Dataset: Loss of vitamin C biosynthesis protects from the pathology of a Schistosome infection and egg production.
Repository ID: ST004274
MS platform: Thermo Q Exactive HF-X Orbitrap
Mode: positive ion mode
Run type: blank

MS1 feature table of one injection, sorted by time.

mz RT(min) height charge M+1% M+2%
160.060 10.39 2.6e5 - - -
212.100 10.39 2.1e5 - - -
132.065 10.39 1.7e5 - - -
212.088 10.39 1.6e5 - - -
442.145 10.39 9.7e4 - - -
230.247 10.39 7.6e4 - - -
180.086 10.39 6.4e4 - - -
212.085 10.39 6.3e4 - - -
139.987 10.39 5.6e4 - - -
176.091 10.39 5.6e4 - - -
356.838 10.39 5.4e4 - - -
259.092 10.41 8.5e5 1 11 -
212.101 10.41 2.5e5 - - -
299.084 10.41 2.1e5 - - -
212.037 10.41 1.3e5 - - -
241.081 10.41 1.1e5 - - -
212.164 10.41 8.8e4 - - -
315.058 10.41 7.4e4 - - -
148.060 10.41 7.3e4 - - -
242.174 10.41 5.3e4 - - -
119.126 10.41 5.2e4 - - -
170.096 10.41 5.1e4 - - -
419.033 10.41 4.8e4 - - -
294.835 10.43 2.2e5 - - -
364.134 10.43 9.3e4 - - -
273.905 10.43 7.9e4 - - -
137.983 10.43 7.7e4 - - -
280.858 10.43 6.5e4 - - -
100.039 10.43 5.4e4 - - -
502.784 10.43 5.1e4 - - -
262.887 10.45 6.5e5 - - -
257.932 10.45 1.8e5 - - -
212.153 10.45 1.0e5 - - -
133.027 10.45 9.0e4 - - -
220.915 10.45 7.8e4 - - -
354.025 10.45 7.6e4 - - -
400.806 10.45 6.9e4 - - -
450.886 10.45 6.6e4 - - -
142.938 10.46 1.1e6 - - -
158.912 10.46 6.8e5 - - -
183.965 10.46 1.9e5 - - -
414.784 10.46 1.4e5 - - -
252.976 10.46 1.3e5 - - -
455.842 10.46 8.4e4 - - -
190.049 10.46 6.4e4 - - -
448.116 10.46 6.0e4 - - -
118.065 10.46 5.8e4 - - -
284.869 10.46 5.7e4 - - -
476.771 10.46 5.6e4 - - -
192.032 10.46 5.5e4 - - -
236.889 10.46 5.5e4 - - -
296.832 10.46 4.9e4 - - -
263.087 10.48 7.8e5 - - -
278.861 10.48 7.8e5 - - -
430.758 10.48 7.6e4 - - -
248.021 10.48 7.1e4 - - -
416.780 10.48 5.3e4 - - -
489.947 10.48 5.1e4 - - -
460.796 10.48 5.1e4 - - -
260.000 10.48 5.1e4 - - -
340.864 10.48 4.9e4 - - -
174.886 10.50 1.8e5 - - -
310.200 10.50 1.7e5 - - -
257.148 10.50 8.9e4 - - -
285.068 10.50 8.2e4 - - -
213.094 10.50 7.5e4 - - -
164.091 10.50 7.2e4 - - -
168.068 10.50 6.8e4 - - -
134.044 10.50 6.1e4 - - -
562.341 10.50 4.9e4 - - -
398.809 10.52 3.2e5 - - -
382.836 10.52 2.2e5 - - -
212.104 10.52 1.1e5 - - -
534.732 10.52 1.0e5 - - -
518.758 10.52 9.9e4 - - -
264.883 10.52 5.7e4 - - -
239.138 10.52 5.5e4 - - -
171.112 10.54 1.3e6 - - -
212.101 10.54 2.1e5 - - -
245.076 10.54 1.5e5 - - -
264.090 10.54 8.2e4 - - -
400.243 10.54 5.5e4 - - -
193.133 10.56 8.4e4 - - -
316.817 10.56 5.5e4 - - -
773.272 10.56 5.0e4 1 58 -
104.070 10.58 1.1e6 - - -
157.080 10.58 8.0e5 - - -
315.079 10.58 3.3e5 - - -
180.894 10.58 2.0e5 - - -
156.113 10.60 1.5e5 - - -
118.084 10.60 9.3e4 - - -
205.154 10.60 8.3e4 - - -
157.080 10.62 1.1e6 - - -
170.092 10.62 4.9e5 1 6 -
93.044 10.62 1.5e5 - - -
249.071 10.62 8.9e4 - - -
117.102 10.62 7.9e4 - - -
225.412 10.62 6.5e4 - - -
265.111 10.62 5.8e4 - - -
634.451 10.62 5.4e4 - - -
124.087 10.64 3.6e5 - - -
195.112 10.64 2.3e5 - - -
156.080 10.64 1.7e5 - - -
255.157 10.64 9.3e4 - - -
663.451 10.64 5.5e4 - - -
126.102 10.66 1.9e5 - - -
156.040 10.66 1.2e5 - - -
156.072 10.66 1.1e5 - - -
172.116 10.66 8.7e4 - - -
372.102 10.66 8.3e4 - - -
158.922 10.66 6.9e4 - - -
209.153 10.66 6.3e4 - - -
300.201 10.66 6.2e4 - - -
333.168 10.66 6.0e4 - - -
157.133 10.66 5.7e4 - - -
80.948 10.68 6.8e4 - - -
226.971 10.68 5.8e4 - - -
244.932 10.68 5.4e4 - - -
189.073 10.70 6.8e4 - - -
304.898 10.71 6.3e4 - - -
142.948 10.73 9.7e4 - - -
322.909 10.75 7.5e4 - - -
180.903 10.75 6.0e4 - - -
847.285 10.75 5.7e4 - - -
254.169 10.77 8.3e4 - - -
164.930 10.77 7.0e4 - - -
182.190 10.77 5.4e4 - - -
365.104 10.77 5.1e4 - - -
156.081 10.79 1.4e5 - - -
156.081 10.79 8.1e4 - - -
338.883 10.79 6.8e4 - - -
113.090 10.79 5.4e4 - - -
200.040 10.81 7.7e4 - - -
96.922 10.81 7.2e4 - - -
118.065 10.85 7.8e4 - - -
322.077 10.93 5.5e4 - - -
140.001 10.95 9.9e4 - - -
166.051 10.95 5.6e4 - - -
252.971 10.96 4.2e5 - - -
316.050 10.96 1.8e5 1 22 16
275.024 10.96 9.8e4 - - -
212.089 10.96 8.8e4 - - -
256.029 10.96 7.8e4 - - -
230.989 10.96 6.1e4 - - -
333.001 10.96 4.9e4 - - -
236.997 10.98 7.4e5 1 5 -
274.953 10.98 1.8e5 - - -
258.979 10.98 1.7e5 - - -
356.945 10.98 7.5e4 - - -
429.012 10.98 7.2e4 - - -
268.945 10.98 7.2e4 - - -
451.005 10.98 6.2e4 - - -
407.029 10.98 5.7e4 - - -
334.961 10.98 5.6e4 - - -
340.970 10.98 5.6e4 - - -
215.016 11.00 5.1e5 1 8 -
297.056 11.00 1.6e5 1 26 25
112.087 11.02 9.5e5 - - -
181.028 11.02 7.0e5 1 5 -
331.006 11.02 1.2e5 - - -
289.979 11.02 7.9e4 - - -
262.201 11.02 7.5e4 - - -
297.006 11.02 7.4e4 - - -
156.990 11.02 6.9e4 - - -
142.086 11.02 5.2e4 - - -
290.927 11.04 5.5e4 - - -
242.174 11.04 5.0e4 - - -
115.086 11.06 4.5e5 - - -
183.061 11.06 7.2e4 - - -
657.232 11.06 6.1e4 - - -
70.066 11.06 5.6e4 - - -
70.065 11.08 3.0e5 - - -
313.174 11.12 1.0e5 - - -
274.091 11.12 5.2e4 - - -
383.216 11.14 1.6e5 - - -
134.100 11.16 1.3e5 - - -
365.206 11.16 1.2e5 - - -
284.221 11.22 8.9e4 - - -
156.078 11.22 8.9e4 - - -
149.023 11.29 8.1e5 - - -
477.181 11.29 2.2e5 - - -
230.149 11.29 8.3e4 - - -
499.163 11.29 5.8e4 - - -
167.033 11.31 6.8e4 - - -
405.198 11.33 1.7e5 1 24 -
212.098 11.33 1.6e5 - - -
251.053 11.33 5.9e4 - - -
111.044 11.33 4.8e4 - - -
403.178 11.35 7.3e4 - - -
112.087 11.37 1.1e6 - - -
94.929 11.37 7.9e4 - - -
156.072 11.37 5.4e4 - - -
212.100 11.41 1.6e5 - - -
210.997 11.41 7.3e4 - - -
150.026 11.41 5.8e4 - - -
699.253 11.43 7.5e4 - - -
322.909 11.43 5.6e4 - - -
212.104 11.43 5.0e4 - - -
304.898 11.43 4.9e4 - - -
278.902 11.43 4.8e4 - - -
166.051 11.45 5.5e4 - - -
179.063 11.45 5.3e4 - - -
161.128 11.47 4.7e5 - - -
78.956 11.47 2.1e5 - - -
773.271 11.47 6.1e4 - - -
236.072 11.47 5.2e4 - - -
212.151 11.47 5.2e4 - - -
144.927 11.49 3.4e5 - - -
160.901 11.49 2.0e5 - - -
320.872 11.49 5.0e4 - - -
182.190 11.49 4.9e4 - - -
156.072 11.51 1.1e5 - - -
114.073 11.51 9.7e4 - - -
189.134 11.51 5.3e4 - - -
156.040 11.52 9.0e4 - - -
156.080 11.54 1.6e5 - - -
212.099 11.54 1.5e5 - - -
150.058 11.54 6.1e4 - - -
141.065 11.56 5.3e4 - - -
156.066 11.56 5.0e4 - - -
125.107 11.58 1.1e5 - - -
80.948 11.58 7.4e4 - - -
398.212 11.60 1.8e5 1 15 -
293.988 11.60 5.7e4 - - -
124.087 11.62 3.7e5 - - -
156.073 11.62 1.2e5 - - -
155.081 11.62 9.7e4 - - -
507.191 11.62 6.5e4 - - -
540.328 11.62 6.2e4 - - -
229.154 11.62 6.2e4 - - -
122.078 11.62 5.6e4 - - -
142.097 11.62 5.5e4 - - -
95.085 11.64 8.0e4 - - -
87.055 11.64 7.1e4 - - -
334.960 11.64 5.2e4 - - -
195.122 11.66 1.0e5 - - -
335.944 11.66 6.7e4 - - -
468.853 11.68 1.1e5 - - -
390.876 11.68 9.5e4 - - -
375.936 11.70 1.7e5 - - -
458.221 11.70 6.6e4 - - -
314.917 11.70 5.1e4 - - -
465.143 11.72 6.4e4 - - -
372.103 11.72 6.2e4 - - -
496.302 11.72 6.0e4 - - -
452.320 11.72 5.2e4 - - -
145.008 11.72 5.1e4 - - -
144.101 11.72 5.0e4 - - -
297.159 11.72 4.8e4 - - -
156.080 11.74 2.2e5 - - -
118.089 11.74 1.2e5 - - -
404.175 11.74 5.8e4 - - -
122.056 11.74 5.2e4 - - -
157.080 11.76 9.3e5 - - -
128.953 11.76 3.8e5 - - -
493.176 11.76 2.9e5 - - -
346.330 11.76 2.2e5 - - -
431.084 11.76 9.4e4 - - -
118.065 11.76 8.5e4 - - -
382.043 11.76 8.1e4 - - -
197.016 11.76 4.9e4 - - -
515.158 11.79 9.6e4 - - -
74.060 11.79 8.1e4 - - -
772.271 11.79 7.6e4 - - -
155.154 11.79 6.1e4 - - -
206.991 11.79 5.7e4 - - -
257.149 11.79 5.2e4 - - -
367.910 11.79 5.0e4 - - -
194.153 11.81 1.1e5 - - -
190.107 11.81 7.0e4 - - -
328.160 11.81 5.6e4 - - -
672.406 11.81 5.6e4 - - -
164.091 11.83 4.9e4 - - -
165.050 11.85 5.5e5 1 10 -
279.092 11.85 1.2e5 - - -
107.060 11.85 9.8e4 - - -
199.038 11.85 7.7e4 - - -
634.450 11.85 7.1e4 - - -
182.190 11.85 6.1e4 - - -
494.180 11.85 6.0e4 - - -
432.279 11.85 5.7e4 - - -
171.112 11.87 1.3e6 - - -
119.089 11.87 3.7e5 - - -
124.087 11.87 2.7e5 - - -
113.107 11.87 1.6e5 - - -
272.016 11.87 1.4e5 - - -
222.054 11.87 7.1e4 - - -
111.044 11.87 5.4e4 - - -
346.981 11.87 4.9e4 - - -
166.107 11.89 1.2e6 - - -
162.076 11.89 1.1e6 - - -
132.101 11.89 8.9e5 - - -
132.076 11.89 8.8e5 - - -
84.044 11.89 7.0e5 - - -
106.086 11.89 4.8e5 - - -
70.065 11.89 3.8e5 - - -
86.096 11.89 3.6e5 - - -
114.066 11.89 3.5e5 - - -
162.112 11.89 3.0e5 - - -
166.086 11.89 2.9e5 - - -
186.123 11.89 2.6e5 - - -
118.088 11.89 2.5e5 - - -
136.061 11.89 2.3e5 - - -
182.080 11.89 2.0e5 - - -
104.992 11.89 1.6e5 - - -
225.410 11.89 1.6e5 - - -
194.084 11.89 1.5e5 - - -
120.080 11.89 1.5e5 - - -
150.058 11.89 1.4e5 - - -
89.079 11.89 1.2e5 - - -
180.086 11.89 1.2e5 - - -
202.180 11.89 1.0e5 - - -
167.081 11.89 9.1e4 - - -
85.076 11.89 9.0e4 - - -
208.117 11.89 8.2e4 - - -
176.091 11.89 7.6e4 - - -
106.049 11.89 7.6e4 - - -
70.066 11.89 7.3e4 - - -
76.076 11.89 7.3e4 - - -
314.145 11.89 7.3e4 - - -
202.107 11.89 7.2e4 - - -
168.068 11.89 6.7e4 - - -
365.104 11.89 6.3e4 - - -
126.066 11.89 5.8e4 - - -
97.028 11.89 5.3e4 - - -
172.133 11.89 4.9e4 - - -
452.879 11.91 1.7e5 - - -
340.950 11.91 7.0e4 - - -
339.970 11.91 7.0e4 - - -
298.943 11.93 1.4e5 - - -
374.902 11.93 1.3e5 - - -
207.017 11.93 1.1e5 - - -
351.936 11.93 1.0e5 - - -
280.983 11.93 8.1e4 - - -
193.001 11.95 9.5e4 - - -
118.065 11.95 9.3e4 - - -
283.174 11.95 7.1e4 - - -
174.112 11.95 6.0e4 - - -
388.126 11.95 5.9e4 - - -
156.084 11.95 4.8e4 - - -
104.070 11.97 1.1e6 - - -
125.071 11.97 4.0e5 - - -
128.081 11.97 1.0e5 - - -
189.073 11.97 8.8e4 - - -
516.299 11.97 5.9e4 - - -
247.165 11.99 8.9e5 - - -
170.092 11.99 4.1e5 - - -
194.117 11.99 4.0e5 - - -
212.100 11.99 2.4e5 - - -
170.128 11.99 2.4e5 - - -
109.076 11.99 2.3e5 - - -
262.200 11.99 2.1e5 - - -
93.044 11.99 1.9e5 - - -
136.086 11.99 1.2e5 - - -
154.044 11.99 8.3e4 - - -
620.274 11.99 7.9e4 - - -
270.155 11.99 6.0e4 - - -
391.910 11.99 5.6e4 - - -
104.107 12.01 1.5e6 - - -
162.076 12.01 7.7e5 - - -
147.076 12.01 7.0e5 - - -
166.107 12.01 4.8e5 - - -
458.346 12.01 2.4e5 1 38 -
414.319 12.01 2.0e5 - - -
546.398 12.01 1.8e5 - - -
178.122 12.01 1.2e5 - - -
370.294 12.01 1.2e5 - - -
199.107 12.01 8.7e4 - - -
148.096 12.01 7.9e4 - - -
143.081 12.01 7.6e4 - - -
384.221 12.01 5.8e4 - - -
252.143 12.03 1.1e5 - - -
322.076 12.03 8.6e4 - - -
187.126 12.04 1.9e5 - - -
179.063 12.04 5.9e4 - - -
375.137 12.06 1.2e5 - - -
333.168 12.08 1.8e5 - - -
84.095 12.08 1.7e5 - - -
225.042 12.08 1.6e5 - - -
365.206 12.08 1.3e5 - - -
299.977 12.08 1.0e5 - - -
129.102 12.10 1.3e6 1 8 -
250.050 12.10 1.2e6 1 6 -
234.076 12.10 1.1e6 1 8 -
147.080 12.10 7.5e5 - - -
371.100 12.10 6.0e5 - - -
195.087 12.10 3.7e5 - - -
413.163 12.10 3.0e5 - - -
212.088 12.10 2.7e5 - - -
212.037 12.10 2.5e5 - - -
147.126 12.10 1.9e5 - - -
147.100 12.10 1.7e5 - - -
168.068 12.10 1.1e5 - - -
502.997 12.10 1.1e5 - - -
82.052 12.10 1.0e5 - - -
88.021 12.10 9.9e4 - - -
448.116 12.10 9.7e4 - - -
77.869 12.10 8.7e4 - - -
84.075 12.10 6.9e4 - - -
191.076 12.12 1.3e6 - - -
